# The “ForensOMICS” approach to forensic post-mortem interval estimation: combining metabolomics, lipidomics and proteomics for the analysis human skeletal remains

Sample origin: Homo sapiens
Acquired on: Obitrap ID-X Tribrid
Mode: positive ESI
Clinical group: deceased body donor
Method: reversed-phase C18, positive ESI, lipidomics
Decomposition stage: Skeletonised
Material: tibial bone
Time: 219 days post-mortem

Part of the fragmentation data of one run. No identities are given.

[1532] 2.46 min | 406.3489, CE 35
79.0544: 112
105.0699: 4138
302.2847: 220
406.3484: 10000

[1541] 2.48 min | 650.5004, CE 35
95.0494: 563
111.8589: 588
184.0737: 10000
376.0974: 601
500.9592: 692

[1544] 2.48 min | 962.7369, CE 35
115.1117: 3894
116.8893: 3784
140.8396: 4290
170.0207: 4282
173.1538: 10000
201.8114: 4534
214.8485: 4741
227.1333: 4775
330.7877: 5361
340.2957: 5405
391.7400: 5469
401.1974: 5410
473.8847: 5347
612.7181: 6040
645.5444: 5166
670.8238: 5210
672.7533: 5737
701.8038: 5415

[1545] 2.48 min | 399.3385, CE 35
67.9227: 2001
121.0650: 3303
160.0759: 10000
161.0791: 7656
227.2573: 2256
271.1550: 7925
297.2992: 7720
306.0030: 2125

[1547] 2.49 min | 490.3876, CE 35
69.0699: 9308
81.0699: 3143
94.0521: 3292
94.9229: 3309
100.9869: 3616
103.1035: 2990
117.0916: 3004
165.0910: 4810
215.1442: 3087
331.7417: 2997
343.7812: 3609
347.3436: 3899
356.8978: 3475
376.9607: 3146
427.3224: 5453
430.1107: 3085
445.3319: 8007
490.3817: 10000

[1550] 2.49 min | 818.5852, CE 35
89.0599: 4979
93.8983: 4462
109.1117: 5082
111.0147: 5741
113.9856: 6129
215.0065: 9053
255.2320: 7126
315.1336: 7949
368.8640: 8162
407.2414: 10000
416.9333: 9672
606.0856: 8654

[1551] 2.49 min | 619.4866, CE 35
253.2863: 1011
264.1564: 1026
339.8954: 910
543.4890: 6870
555.4946: 1118
619.4902: 10000

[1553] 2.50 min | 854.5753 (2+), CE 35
160.1785: 453
173.4546: 1648
173.4639: 3682
182.6620: 434
183.0300: 497
227.2010: 10000
228.2048: 617
264.4998: 491
292.4004: 587
638.6383: 578
669.4915: 545
732.8687: 589
854.5843: 1835
926.1288: 591
1073.3419: 536
1236.8114: 582
1340.5200: 692
1428.9114: 734

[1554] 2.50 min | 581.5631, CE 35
78.9895: 782
80.9549: 809
81.0701: 830
89.0598: 1362
116.9571: 727
177.1123: 797
227.2897: 834
282.2790: 1608
309.8788: 760
337.6627: 734
354.6821: 782
372.0860: 751
510.4256: 812
517.4729: 1715
529.5007: 941
546.5258: 1575
563.4855: 937
581.5624: 10000

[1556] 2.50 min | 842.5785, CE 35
150.9554: 7300
152.8472: 6812
180.0721: 6758
190.9463: 7256
284.6965: 7959
290.0140: 8086
290.7808: 7964
355.1240: 10000
566.5797: 9404

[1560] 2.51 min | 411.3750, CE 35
101.8724: 144
105.0700: 1079
110.0843: 152
160.0760: 1620
162.9124: 141
199.2335: 138
204.0331: 127
307.3115: 555
327.0783: 292
347.3083: 154
357.1574: 137
393.3277: 203
411.3749: 10000

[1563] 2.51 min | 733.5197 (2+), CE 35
133.0860: 9116
134.0894: 1882
173.4580: 10000
173.4675: 1420
177.1124: 4407
199.1256: 917
221.1389: 1573
221.6408: 1858
237.7733: 885
243.1514: 1136
313.3101: 1642
373.4810: 877
377.6062: 869
379.2281: 1057
726.5117: 1633
735.0238: 2986
735.4697: 2573
798.3038: 970

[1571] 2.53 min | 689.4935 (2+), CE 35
131.0703: 665
133.0860: 10000
134.0895: 858
173.4625: 3992
175.0966: 772
177.1124: 4990
178.1160: 829
199.1257: 1262
199.6272: 885
221.1388: 1886
221.6406: 674
283.1755: 712
313.3108: 1010
353.2189: 683
681.4833: 804
917.5766: 747
1097.7947: 1110
1141.8245: 883

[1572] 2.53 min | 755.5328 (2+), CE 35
133.0860: 7241
147.3461: 1586
147.3554: 4041
147.3650: 2424
147.3747: 1196
147.3849: 1927
173.4614: 10000
177.1124: 3254
221.1386: 1339
275.2429: 1431
295.1495: 1512
440.4400: 1548
613.9375: 1431
709.3587: 1487
739.4956: 1329
757.0352: 2581
939.7864: 1365
1162.3480: 1819

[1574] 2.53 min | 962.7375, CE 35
99.8704: 5435
100.9911: 5239
161.0429: 8892
282.0882: 9009
358.6634: 10000
362.2109: 9424
390.2744: 9580
408.3771: 9990
435.6858: 9238
450.8599: 8784
452.7902: 9185
626.9982: 9375

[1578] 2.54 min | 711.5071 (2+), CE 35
131.0703: 869
133.0860: 10000
147.3591: 1068
161.1176: 696
173.4546: 895
173.4642: 1874
177.1124: 4517
199.1252: 1061
221.1388: 2318
313.3105: 1990
353.2173: 919
357.3369: 1248
711.5040: 2294
828.5164: 753
872.5440: 789
1096.7941: 885
1097.7959: 784
1229.8813: 810

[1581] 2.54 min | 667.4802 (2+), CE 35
133.0860: 10000
134.0893: 1254
173.4563: 4714
173.4658: 2585
177.1124: 5962
221.1386: 3071
229.6521: 1035
313.3100: 1764
353.2174: 1020
357.3368: 2079
605.4254: 946
659.4655: 1105
828.5183: 1099
961.6009: 1008
1053.7706: 959
1054.7694: 890
1097.7921: 1083
1185.8475: 1044

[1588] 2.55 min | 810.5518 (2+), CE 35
145.6386: 419
156.6695: 374
158.9260: 372
171.7431: 490
173.4599: 7734
183.7308: 396
208.6408: 449
227.2010: 10000
457.4844: 504
691.0674: 566
699.7238: 567
810.5499: 1846

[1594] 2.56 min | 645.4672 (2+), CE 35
117.0911: 871
133.0861: 6084
142.3152: 594
173.4614: 10000
177.1123: 3181
180.9275: 602
186.8572: 638
195.6163: 651
199.1262: 700
215.7208: 647
221.1387: 1553
313.3097: 1080
330.7036: 631
357.3391: 744
513.9167: 804
1063.8938: 791
1186.9664: 1015
1197.1055: 1038

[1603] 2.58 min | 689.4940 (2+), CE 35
133.0860: 10000
134.0895: 1421
173.4538: 1068
173.4629: 5503
177.1125: 4749
199.1258: 1124
221.1389: 3176
283.1760: 842
313.3109: 1322
353.2168: 1021
505.3133: 902
569.3575: 1090
812.4979: 1201
829.5165: 1145
961.5991: 981
1083.2666: 789
1142.8206: 838
1230.8699: 1188

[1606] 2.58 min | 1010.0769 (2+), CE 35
173.4545: 3856
173.4640: 10000
175.5065: 1769
177.1125: 1720
179.9153: 1556
182.1697: 1633
186.0763: 4145
204.0872: 6002
225.9859: 1679
262.6621: 1879
318.6441: 1748
1143.1373: 2125

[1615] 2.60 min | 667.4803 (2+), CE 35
133.0860: 8721
173.4603: 10000
177.1123: 4272
199.1255: 956
221.1392: 1779
229.6512: 1130
313.3110: 2015
353.2184: 1130
414.0648: 1056
538.8275: 1251
557.3132: 963
622.3471: 939
658.9651: 1119
667.4782: 941
695.1375: 1047
964.7234: 981
1096.7889: 1593
1097.7966: 1181

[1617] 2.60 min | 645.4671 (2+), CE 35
133.0860: 1744
134.0895: 600
171.4246: 511
173.4615: 10000
177.1125: 988
197.5499: 546
199.2455: 465
211.4085: 550
254.7523: 582
340.6289: 686
546.5532: 578
628.3309: 567
647.4324: 1807
647.4754: 931
647.5702: 1014
662.0382: 547
705.5287: 681
898.9929: 644

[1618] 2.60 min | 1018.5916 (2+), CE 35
173.4603: 10000
186.0764: 2842
204.0871: 6191
204.6506: 1323
383.7140: 1268
400.0124: 1365
487.6221: 1208
512.9105: 1459
748.0647: 1479
916.1072: 1591
1067.5261: 1998
1080.2515: 1559
1354.0957: 1622
1437.8666: 1720
1487.8201: 1472
1567.9518: 1882
1740.0796: 1564
1925.0389: 2172

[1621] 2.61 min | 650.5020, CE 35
78.0325: 845
82.9608: 778
100.1121: 1512
114.1274: 968
125.1664: 885
179.1235: 1010
184.0733: 2385
193.1588: 820
199.1260: 912
276.3269: 858
650.5012: 10000

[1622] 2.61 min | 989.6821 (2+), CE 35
168.7529: 2028
173.4579: 10000
177.1120: 1934
180.3621: 1343
335.1219: 1565
736.4394: 1743
802.6583: 1782
888.6615: 1779
1343.2992: 2067
1448.9568: 2079
1481.5585: 2058

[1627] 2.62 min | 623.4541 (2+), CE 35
117.0910: 1671
117.5465: 981
133.0859: 6387
139.0831: 1099
173.4563: 10000
173.4659: 5239
177.1123: 4128
180.6603: 1096
221.1380: 1738
398.7516: 1803
525.9329: 1378
543.0102: 1455
562.3634: 1364
564.7614: 1469
614.1674: 1436
718.0875: 1609
785.1979: 1355
1053.7731: 1489

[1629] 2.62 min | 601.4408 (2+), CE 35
117.0912: 2155
133.0861: 9541
136.7828: 1426
154.9642: 1316
160.8248: 1552
169.6877: 1398
173.4553: 8872
173.4650: 10000
175.0965: 1490
177.1124: 3877
183.8777: 1479
325.3365: 1929
375.5595: 1846
398.5974: 1849
557.3499: 1710
638.6108: 1725
648.7197: 1981
929.4171: 1761

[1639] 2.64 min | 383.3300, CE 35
79.0364: 2346
95.0856: 3030
104.8992: 2848
134.9700: 2430
140.8626: 2272
164.9205: 3034
216.0987: 2209
233.1786: 2555
265.3275: 3184
305.2957: 3017
319.3122: 5738
351.1620: 2903
366.3170: 10000

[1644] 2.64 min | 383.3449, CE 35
71.0395: 427
82.8821: 398
91.0544: 409
97.9091: 435
144.0812: 504
164.9208: 880
316.2422: 422
319.3116: 1153
366.3179: 663
383.3436: 10000

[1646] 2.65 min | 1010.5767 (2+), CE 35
161.1025: 951
173.4602: 10000
186.0768: 1744
204.0869: 4392
243.1876: 991
259.8077: 1179
371.3593: 1477
644.6009: 1282
949.6169: 1462
1313.7538: 1396
1413.9860: 1523
1437.8820: 1421

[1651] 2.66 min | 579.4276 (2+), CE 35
117.0912: 1204
133.0861: 10000
173.4554: 2377
173.4652: 2544
177.1124: 5718
199.1256: 2512
221.1388: 3057
243.1518: 956
265.1653: 926
283.1756: 797
313.3102: 1986
353.2179: 1221
357.3384: 908
458.7892: 849
652.4097: 822
784.4922: 903
920.6836: 864
921.6896: 978

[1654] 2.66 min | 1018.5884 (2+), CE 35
172.8764: 1248
173.4599: 10000
186.0767: 3008
204.0869: 7593
205.9803: 1226
232.5059: 1372
477.3528: 1550
717.2759: 1472
940.2469: 1632
1067.5330: 1680
1331.5929: 1555

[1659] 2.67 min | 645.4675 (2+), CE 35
117.0911: 1316
133.0860: 10000
134.0892: 1255
173.4558: 2593
173.4655: 1915
177.1124: 3206
199.1255: 934
221.1387: 1903
283.1760: 1011
313.3109: 1050
357.3353: 650
629.4745: 711
637.4525: 988
637.9619: 635
762.7570: 636
873.5501: 671
917.5714: 909
1053.7756: 908

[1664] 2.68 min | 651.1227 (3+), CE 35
154.4588: 952
173.4608: 10000
177.1122: 2418
177.5581: 1151
199.1257: 1879
280.6789: 1370
313.6534: 1279
336.5896: 1078
337.2355: 6978
359.1993: 1256
377.8354: 1230
786.3008: 1624
1256.9044: 1873
1914.2019: 1495

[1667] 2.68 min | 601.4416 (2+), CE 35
117.0911: 1210
133.0860: 10000
134.0894: 724
173.4596: 5430
175.0964: 730
177.1124: 5532
199.1257: 1312
221.1387: 3030
265.1649: 1217
283.1753: 1061
313.3104: 1793
357.3373: 1503
397.2449: 712
415.2568: 919
593.4325: 757
696.4435: 737
741.4681: 815
920.6888: 1178

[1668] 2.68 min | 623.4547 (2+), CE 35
117.0911: 1351
133.0860: 10000
173.4618: 4370
177.1123: 4348
199.1249: 1031
221.1390: 2976
229.6517: 920
251.6652: 1075
265.1653: 966
283.1757: 1017
313.3106: 966
353.2191: 765
357.3366: 1436
615.4406: 1093
740.4641: 1031
855.5116: 868
964.7170: 789
1008.7432: 708

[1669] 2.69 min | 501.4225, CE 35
105.0698: 699
159.0654: 60
397.3586: 290
501.4215: 10000

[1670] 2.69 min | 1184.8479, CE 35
133.0861: 10000
145.9128: 4153
161.8678: 4387
177.1119: 5181
208.2327: 5669
424.0419: 5317
708.2487: 5981
883.3094: 5288
1118.1505: 5938
1168.8361: 6084

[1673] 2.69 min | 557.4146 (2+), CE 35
117.0910: 1100
133.0860: 10000
134.0893: 1528
173.4577: 3533
173.4673: 866
177.1123: 4702
178.1156: 921
199.1252: 1315
221.1388: 2256
239.1490: 762
243.6532: 796
283.1763: 1244
309.1908: 952
313.3105: 937
358.3406: 887
428.7649: 1075
549.4045: 1506
636.3909: 1061

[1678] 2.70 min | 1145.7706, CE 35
119.0238: 356
124.1370: 417
149.0759: 492
157.0763: 439
254.1865: 503
276.9068: 529
350.3714: 627
537.3171: 590
601.8788: 643
609.2073: 612
684.4361: 589
1057.4888: 652
1145.7737: 10000

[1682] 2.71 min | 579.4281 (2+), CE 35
117.0908: 1047
133.0860: 10000
173.4543: 2549
173.4639: 6216
177.1124: 4185
199.1259: 930
221.1387: 3242
283.1758: 912
450.2755: 1263
571.4125: 1179
591.3618: 862
679.4114: 746
723.4430: 765
740.4665: 1245
784.4901: 807
876.6537: 785
920.6880: 1188
964.7191: 762

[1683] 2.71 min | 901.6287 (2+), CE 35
162.1199: 1015
173.4560: 10000
173.4656: 7056
174.0324: 948
175.7956: 1021
177.1125: 3445
199.1254: 1140
212.4578: 1027
221.1394: 1064
252.3608: 1050
314.1730: 1024
315.8559: 952
341.3429: 1175
345.5080: 1061
442.2725: 1166
914.4218: 1191
1357.8307: 1271

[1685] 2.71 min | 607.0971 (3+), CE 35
167.0702: 381
173.4598: 10000
175.0971: 498
177.1124: 2891
182.5293: 381
211.5236: 414
221.1388: 1300
229.6520: 464
309.1916: 530
370.8719: 454
543.4895: 797
679.4174: 486
849.4914: 531
980.7841: 470
1144.9982: 617
1503.6633: 577
1701.3789: 623

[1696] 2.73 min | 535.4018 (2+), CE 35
133.0860: 10000
173.4607: 9873
177.1124: 4285
198.4938: 724
199.1254: 1765
221.1389: 3074
243.1527: 933
272.2727: 760
309.1914: 828
313.3102: 961
357.3373: 1202
406.2501: 1094
517.4748: 3984
547.3377: 1066
679.4140: 1124
680.2819: 820
696.4387: 1232
876.6626: 1063

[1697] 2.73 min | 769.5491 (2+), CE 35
131.0704: 1013
133.0860: 10000
155.0991: 965
173.4549: 4932
173.4645: 7329
175.0971: 1036
177.1123: 4792
199.1256: 1334
221.1386: 2681
341.3430: 2062
509.2056: 1055
541.1599: 936
591.3248: 1118
740.9541: 967
769.5497: 3162
787.8388: 997
1211.0179: 958
1246.5245: 1227

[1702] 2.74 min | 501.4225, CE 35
105.0698: 880
240.1348: 55
397.3587: 319
501.4214: 10000

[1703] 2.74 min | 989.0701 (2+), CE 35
168.0655: 665
170.2554: 478
173.4573: 3518
173.4663: 1285
186.0764: 2720
197.1247: 513
204.0870: 3274
216.3150: 638
478.1609: 651
498.5186: 663
507.2495: 723
508.3995: 910
672.1646: 782
673.8052: 627
904.7595: 723
1774.0444: 6699
1775.0480: 10000
1776.0558: 2864

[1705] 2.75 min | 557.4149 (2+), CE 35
117.0910: 1089
133.0859: 9121
134.0896: 1943
173.4611: 10000
177.1120: 3896
221.1389: 2673
234.9154: 1069
234.9832: 928
431.9277: 1106
489.3203: 969
641.5045: 1096
724.4429: 1346
820.0293: 1165
892.7855: 1139
979.8585: 1037
1014.0527: 1177
1080.0017: 1179
1093.6106: 1204

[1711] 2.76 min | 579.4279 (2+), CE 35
117.0912: 1125
133.0860: 10000
173.4614: 5249
177.1124: 5244
199.1252: 1591
221.1386: 3264
283.1759: 1245
313.3106: 1676
357.3368: 1017
450.2774: 947
547.4830: 919
579.4333: 1071
635.3876: 872
652.4142: 798
740.4659: 1588
828.5153: 924
920.6886: 1144
964.7159: 845

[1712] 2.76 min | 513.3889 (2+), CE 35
117.0910: 1024
133.0860: 10000
134.0895: 959
173.4547: 2001
173.4642: 3674
177.1124: 5391
199.1255: 2365
221.1387: 3149
313.3102: 1077
327.2023: 1530
328.2057: 1815
384.2369: 2725
384.7381: 986
477.4209: 1338
496.3943: 1197
547.3343: 1213
591.3596: 1002
635.3856: 1068

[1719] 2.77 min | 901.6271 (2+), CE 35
173.4547: 5654
173.4643: 10000
177.1122: 2876
180.9618: 1447
186.4855: 1525
258.0216: 1718
335.5275: 1519
412.8580: 1738
474.4835: 1694
532.5385: 1725
569.4677: 1558
651.1170: 1780
812.7283: 1714
969.4229: 1893
1013.7698: 1974
1293.6624: 1792
1722.3025: 1823
1800.6478: 1592

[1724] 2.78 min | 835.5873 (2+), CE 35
173.4623: 10000
175.0968: 1477
177.1124: 9973
199.1256: 3038
221.1389: 6914
221.6398: 1922
265.1651: 1676
283.1758: 2882
341.3423: 3454
355.7958: 1481
827.5704: 1587
828.0750: 3422
1136.7006: 1680
1214.8711: 1735
1409.9941: 1387
1434.0133: 2134
1478.0348: 1552
1479.0295: 2032

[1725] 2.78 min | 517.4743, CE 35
321.2541: 92
499.4634: 988
517.4738: 10000

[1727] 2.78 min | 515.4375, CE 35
81.0235: 331
89.0598: 864
105.0698: 1159
133.0862: 555
199.2293: 331
231.1131: 908
260.9715: 342
270.3131: 363
329.9470: 331
388.2333: 346
411.3748: 568
456.1952: 350
497.4119: 788
497.4477: 511
515.4363: 10000

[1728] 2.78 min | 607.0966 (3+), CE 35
168.0492: 1340
173.3161: 1414
173.4561: 10000
173.4658: 5669
177.1125: 6387
199.1258: 1475
221.1386: 5576
341.3441: 1691
488.4271: 1609
517.7166: 1534
543.4876: 4956
572.5813: 2041
589.4805: 2419
856.5190: 1965
915.7255: 1720
924.6141: 1998
942.9431: 2137
1169.8462: 2140

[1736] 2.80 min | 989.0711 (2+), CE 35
171.3432: 822
173.4548: 2443
173.4646: 3489
183.3198: 765
186.0763: 3215
193.3333: 705
204.0868: 3464
386.9463: 790
420.3835: 1090
461.7967: 1094
493.7149: 952
1147.6250: 911
1379.4094: 1029
1458.5568: 1060
1736.9526: 1044
1774.0437: 10000
1775.0452: 6460
1807.6833: 1028

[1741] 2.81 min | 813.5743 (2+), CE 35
136.5945: 1978
141.3402: 1973
147.3316: 1729
147.3403: 3186
147.3505: 4980
147.3601: 7759
147.3693: 3188
147.3793: 2878
173.4554: 10000
173.4649: 8726
177.1125: 3113
490.1422: 2800
748.9248: 2715
815.5823: 4551
1270.1609: 3125
1477.5310: 3391

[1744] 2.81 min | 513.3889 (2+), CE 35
131.0703: 892
133.0860: 10000
173.4617: 2810
177.1124: 6060
199.1256: 1819
221.1388: 2197
265.1650: 926
327.2023: 1682
328.2053: 1604
384.2374: 2057
384.7387: 881
496.3948: 972
547.3318: 850
591.3607: 1239
635.3876: 1225
652.4108: 906
679.4119: 862
696.4401: 884

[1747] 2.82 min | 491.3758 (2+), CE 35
133.0860: 10000
134.0894: 1370
147.3353: 1201
147.3450: 1399
147.3545: 2471
147.3647: 1638
147.3745: 1055
173.4583: 5776
177.1124: 6387
199.1255: 2340
221.1389: 3044
243.1521: 1827
283.1754: 1001
362.2225: 1035
362.7250: 1218
541.4503: 867
548.3392: 943
635.3853: 1165
